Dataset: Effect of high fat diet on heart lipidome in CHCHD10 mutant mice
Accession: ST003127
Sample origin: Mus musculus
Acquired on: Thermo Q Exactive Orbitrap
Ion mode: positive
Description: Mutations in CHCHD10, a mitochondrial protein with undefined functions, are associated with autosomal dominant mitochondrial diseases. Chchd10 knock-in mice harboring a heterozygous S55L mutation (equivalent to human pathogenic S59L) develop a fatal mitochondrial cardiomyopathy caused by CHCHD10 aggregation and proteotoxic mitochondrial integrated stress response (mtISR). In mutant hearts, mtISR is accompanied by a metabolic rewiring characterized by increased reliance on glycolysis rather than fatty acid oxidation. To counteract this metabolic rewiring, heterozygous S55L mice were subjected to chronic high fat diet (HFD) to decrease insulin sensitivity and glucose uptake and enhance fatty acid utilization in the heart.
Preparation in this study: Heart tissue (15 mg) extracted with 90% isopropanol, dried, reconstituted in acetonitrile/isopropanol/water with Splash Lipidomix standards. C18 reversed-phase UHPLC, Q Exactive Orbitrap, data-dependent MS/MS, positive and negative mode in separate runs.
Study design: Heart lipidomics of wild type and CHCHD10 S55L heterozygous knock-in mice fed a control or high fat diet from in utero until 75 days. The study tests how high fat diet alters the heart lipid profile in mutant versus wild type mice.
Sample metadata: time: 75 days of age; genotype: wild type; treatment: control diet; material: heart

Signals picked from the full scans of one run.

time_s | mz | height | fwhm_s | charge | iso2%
1242 | 733.5837 | 5.1e5 | 7 | - | -
1245 | 775.6687 | 1.6e6 | 12 | 1 | -
1246 | 866.6613 | 6.3e6 | 9 | 1 | -
1246 | 819.6941 | 1.8e6 | 10 | 1 | -
1246 | 642.5455 | 1.3e6 | 10 | 1 | -
1246 | 1192.7839 | 7.5e5 | 23 | - | -
1246 | 820.1484 | 5.5e5 | 10 | 2 | -
1246 | 738.5996 | 5.1e5 | 7 | - | -
1247 | 569.5398 | 1.4e6 | 10 | - | -
1247 | 385.2730 | 1.1e6 | 8 | - | -
1247 | 918.6932 | 5.4e5 | 17 | 1 | -
1247 | 668.5614 | 4.8e5 | 5 | - | -
1247 | 871.6195 | 4.8e5 | 8 | - | -
1248 | 604.5772 | 4.2e6 | 8 | - | -
1248 | 839.6980 | 3.8e6 | 10 | 1 | 24
1248 | 552.6075 | 3.7e6 | 12 | 1 | -
1248 | 588.5576 | 3.1e6 | 9 | 1 | -
1248 | 846.6204 | 2.7e6 | 14 | 1 | 31
1248 | 648.5539 | 1.1e6 | 7 | - | -
1248 | 345.3267 | 7.6e5 | 9 | - | -
1248 | 770.6498 | 7.0e5 | 9 | - | -
1248 | 897.6359 | 6.7e5 | 14 | - | -
1248 | 751.6278 | 5.5e5 | 19 | - | -
1248 | 851.6726 | 3.6e5 | 9 | - | -
1248 | 752.5929 | 3.2e5 | 9 | - | -
1249 | 712.6123 | 1.2e6 | 9 | 1 | -
1249 | 706.5733 | 1.2e6 | 12 | 1 | -
1249 | 1198.0865 | 8.4e5 | 9 | 1 | -
1249 | 861.6839 | 5.3e5 | 8 | - | -
1251 | 626.5128 | 4.1e6 | 13 | 1 | 11
1251 | 612.5462 | 1.4e6 | 14 | - | -
1251 | 609.5332 | 9.2e5 | 14 | - | -
1251 | 918.7575 | 4.7e5 | 8 | - | -
1251 | 845.7213 | 3.5e5 | 11 | - | -
1252 | 868.6770 | 5.6e6 | 13 | 1 | 19
1252 | 783.6090 | 3.2e6 | 12 | 1 | -
1252 | 732.5845 | 2.5e6 | 19 | 1 | 17
1252 | 810.1507 | 1.4e6 | 10 | - | -
1252 | 877.6402 | 1.1e6 | 13 | 1 | -
1252 | 598.5409 | 1.0e6 | 8 | 1 | -
1252 | 996.7341 | 9.1e5 | 11 | 1 | -
1252 | 787.5492 | 8.1e5 | 10 | - | -
1252 | 755.5775 | 3.5e5 | 19 | - | -
1253 | 896.6358 | 1.1e6 | 14 | - | -
1253 | 822.6543 | 6.7e5 | 10 | 2 | -
1253 | 886.5862 | 5.1e5 | 11 | - | -
1253 | 818.6053 | 4.7e5 | 6 | - | -
1253 | 633.6163 | 3.4e5 | 11 | - | -
1254 | 762.6371 | 6.8e5 | 11 | 1 | -
1254 | 625.5595 | 6.8e5 | 15 | - | -
1254 | 732.6245 | 5.2e5 | 7 | - | -
1255 | 776.6395 | 6.3e5 | 13 | 1 | -
1255 | 903.6534 | 5.1e5 | 11 | - | -
1255 | 904.6768 | 5.0e5 | 6 | - | -
1255 | 630.5154 | 3.1e5 | 12 | - | -
1255 | 818.6830 | 3.1e5 | 8 | - | -
1256 | 778.5716 | 1.9e6 | 11 | - | -
1256 | 894.6271 | 1.6e6 | 13 | 1 | -
1256 | 568.5666 | 1.4e6 | 8 | 1 | 11
1256 | 848.6572 | 1.1e6 | 9 | 1 | -
1256 | 864.6462 | 7.8e5 | 9 | 1 | -
1258 | 738.6241 | 1.9e6 | 13 | 1 | 19
1258 | 801.6630 | 9.7e5 | 4 | - | -
1258 | 920.6415 | 9.6e5 | 15 | 1 | -
1258 | 826.5717 | 5.9e5 | 24 | 1 | -
1258 | 868.6079 | 5.6e5 | 14 | 1 | -
1258 | 743.5794 | 4.9e5 | 12 | - | -
1258 | 996.3098 | 4.1e5 | 12 | 1 | 92
1258 | 590.5470 | 3.1e5 | 6 | - | -
1258 | 800.5524 | 2.9e5 | 7 | - | -
1258 | 658.4867 | 2.7e5 | 13 | - | -
1258 | 930.7716 | 2.6e5 | 11 | - | -
1259 | 712.5847 | 2.7e6 | 9 | 1 | -
1259 | 717.5411 | 1.2e6 | 8 | 1 | -
1259 | 615.4955 | 1.0e6 | 20 | - | -
1259 | 832.6204 | 9.7e5 | 8 | 1 | -
1259 | 742.6170 | 5.1e5 | 12 | 1 | -
1259 | 733.5155 | 4.9e5 | 8 | - | -
1259 | 773.5899 | 2.7e5 | 11 | - | -
1259 | 588.5328 | 2.7e5 | 14 | - | -
1260 | 707.5003 | 5.2e6 | 8 | 1 | -
1260 | 822.6410 | 3.4e6 | 9 | 1 | 21
1260 | 644.5609 | 1.8e6 | 9 | 1 | -
1260 | 669.5451 | 1.6e6 | 8 | 1 | -
1260 | 649.5162 | 1.5e6 | 9 | 1 | -
1260 | 341.3046 | 1.4e6 | 8 | 1 | -
1260 | 670.5769 | 6.7e5 | 7 | - | -
1260 | 924.6795 | 5.7e5 | 9 | - | -
1260 | 665.4901 | 4.9e5 | 9 | - | -
1260 | 768.6324 | 4.5e5 | 13 | - | -
1260 | 702.5658 | 3.3e5 | 11 | - | -
1260 | 631.4684 | 2.8e5 | 19 | - | -
1260 | 793.6142 | 2.7e5 | 7 | - | -
1260 | 933.7146 | 2.6e5 | 8 | - | -
1260 | 944.7547 | 2.5e5 | 11 | - | -
1261 | 902.6990 | 5.9e6 | 9 | 1 | 16
1261 | 564.6440 | 3.4e6 | 8 | 1 | 9
1261 | 800.6150 | 1.7e6 | 9 | 1 | -
1261 | 777.5622 | 5.7e5 | 13 | - | -
1261 | 771.6372 | 5.6e5 | 9 | 1 | -
1261 | 675.5329 | 4.8e5 | 8 | - | -
1261 | 794.6490 | 4.6e5 | 11 | 1 | -
1261 | 929.7631 | 3.5e5 | 9 | - | -
1261 | 918.6943 | 3.4e5 | 9 | 1 | -
1261 | 651.5345 | 2.9e5 | 12 | - | -
1262 | 667.5266 | 6.0e6 | 11 | 1 | -
1262 | 600.5194 | 5.0e6 | 11 | 1 | -
1262 | 562.5557 | 4.5e6 | 8 | 1 | 8
1262 | 580.5658 | 4.2e6 | 8 | 1 | 10
1262 | 709.5166 | 2.9e6 | 12 | 1 | 16
1262 | 602.5476 | 2.4e6 | 8 | 1 | -
1262 | 756.6339 | 2.1e6 | 9 | 1 | 21
1262 | 683.5005 | 2.0e6 | 9 | 1 | 13
1262 | 796.5822 | 1.8e6 | 12 | 1 | 12
1262 | 828.5870 | 1.7e6 | 9 | 1 | -
1262 | 671.5591 | 1.4e6 | 9 | 1 | -
1262 | 624.5554 | 1.3e6 | 16 | - | -
1262 | 828.6477 | 1.3e6 | 11 | 1 | -
1262 | 850.6310 | 1.3e6 | 9 | - | -
1262 | 605.4747 | 6.9e5 | 13 | 1 | -
1262 | 629.5115 | 5.6e5 | 15 | - | -
1262 | 909.7089 | 5.3e5 | 13 | - | -
1262 | 716.6194 | 5.2e5 | 7 | - | -
1262 | 728.5975 | 4.5e5 | 18 | - | -
1262 | 822.5977 | 4.4e5 | 9 | - | -
1262 | 818.5633 | 4.3e5 | 9 | 1 | -
1262 | 553.3896 | 4.1e5 | 26 | - | -
1262 | 389.3045 | 4.1e5 | 8 | - | -
1262 | 785.2316 | 4.1e5 | 6 | 1 | 58
1262 | 850.5691 | 3.8e5 | 7 | - | -
1262 | 355.2837 | 3.4e5 | 22 | - | -
1262 | 703.5720 | 3.3e5 | 11 | - | -
1262 | 621.4490 | 3.1e5 | 11 | - | -
1262 | 931.6888 | 3.1e5 | 7 | - | -
1262 | 570.4569 | 2.5e5 | 26 | - | -
1264 | 782.6496 | 3.5e6 | 15 | 1 | -
1264 | 758.6019 | 1.4e6 | 18 | - | -
1264 | 770.5650 | 1.0e6 | 11 | 1 | -
1264 | 650.5715 | 9.7e5 | 9 | 1 | -
1264 | 894.6920 | 5.9e5 | 14 | 1 | -
1264 | 655.5273 | 4.6e5 | 9 | - | -
1264 | 668.5818 | 4.4e5 | 13 | - | -
1264 | 616.4986 | 4.3e5 | 19 | - | -
1264 | 381.2995 | 4.0e5 | 15 | - | -
1264 | 722.5933 | 3.7e5 | 19 | - | -
1264 | 532.4397 | 2.6e5 | 31 | - | -
1265 | 748.5845 | 4.2e6 | 9 | 1 | 11
1265 | 647.4644 | 1.2e6 | 12 | 1 | -
1265 | 696.5769 | 7.1e5 | 16 | 1 | -
1265 | 745.6220 | 4.7e5 | 8 | - | -
1265 | 720.6715 | 4.5e5 | 9 | 1 | -
1265 | 632.5974 | 3.8e5 | 16 | - | -
1265 | 836.5430 | 2.7e5 | 44 | - | -
1266 | 631.4905 | 2.9e6 | 11 | 1 | 10
1266 | 1152.1074 | 2.1e6 | 7 | 1 | 36
1266 | 623.6192 | 2.0e6 | 13 | - | -
1266 | 698.5922 | 1.8e6 | 14 | 1 | -
1266 | 612.5920 | 1.2e6 | 12 | 1 | -
1266 | 960.7332 | 5.9e5 | 8 | 1 | -
1266 | 982.7154 | 5.3e5 | 9 | 1 | -
1266 | 634.5740 | 5.2e5 | 9 | - | -
1266 | 710.5924 | 5.1e5 | 13 | 1 | -
1266 | 733.6290 | 3.5e5 | 18 | - | -
1266 | 922.6545 | 3.5e5 | 19 | - | -
1266 | 910.7109 | 3.5e5 | 14 | - | -
1266 | 832.5823 | 3.3e5 | 32 | - | -
1266 | 710.6270 | 2.6e5 | 9 | - | -
1267 | 1130.1253 | 5.6e6 | 7 | 1 | 31
1267 | 638.6552 | 5.5e6 | 11 | 1 | 10
1267 | 764.6394 | 2.9e6 | 18 | 1 | -
1267 | 610.6257 | 2.9e6 | 9 | 1 | 8
1267 | 624.6416 | 2.8e6 | 11 | 1 | 14
1267 | 603.5217 | 2.6e6 | 9 | 1 | 9
1267 | 609.6039 | 2.6e6 | 11 | 1 | -
1267 | 876.6832 | 2.1e6 | 12 | 1 | -
1267 | 838.6829 | 2.0e6 | 12 | 1 | -
1267 | 824.6152 | 1.4e6 | 9 | - | -
1267 | 769.5943 | 8.1e5 | 15 | - | -
1267 | 282.2789 | 7.9e5 | 11 | - | -
1267 | 1136.8018 | 5.1e5 | 9 | 1 | -
1267 | 703.5463 | 4.8e5 | 12 | - | -
1267 | 309.3258 | 3.7e5 | 7 | - | -
1267 | 549.4875 | 3.7e5 | 13 | - | -
1267 | 281.2946 | 3.2e5 | 7 | - | -
1267 | 694.7165 | 2.7e5 | 8 | - | -
1267 | 921.7564 | 2.6e5 | 21 | - | -
1267 | 491.3727 | 2.5e5 | 7 | - | -
1267 | 676.5297 | 2.5e5 | 9 | - | -
1267 | 855.6621 | 2.5e5 | 12 | - | -
1267 | 685.4349 | 2.5e5 | 20 | - | -
1268 | 588.5715 | 3.3e6 | 9 | 1 | 11
1268 | 848.6356 | 1.2e6 | 9 | 1 | -
1268 | 310.3099 | 7.7e5 | 11 | - | -
1268 | 1158.7826 | 5.3e5 | 9 | 1 | -
1268 | 369.3512 | 4.4e5 | 14 | - | -
1268 | 565.6479 | 3.9e5 | 6 | - | -
1268 | 353.2681 | 3.5e5 | 8 | - | -
1268 | 1171.1405 | 3.3e5 | 5 | - | -
1269 | 810.6823 | 5.1e6 | 9 | 1 | 14
1269 | 628.5641 | 2.3e6 | 9 | 1 | -
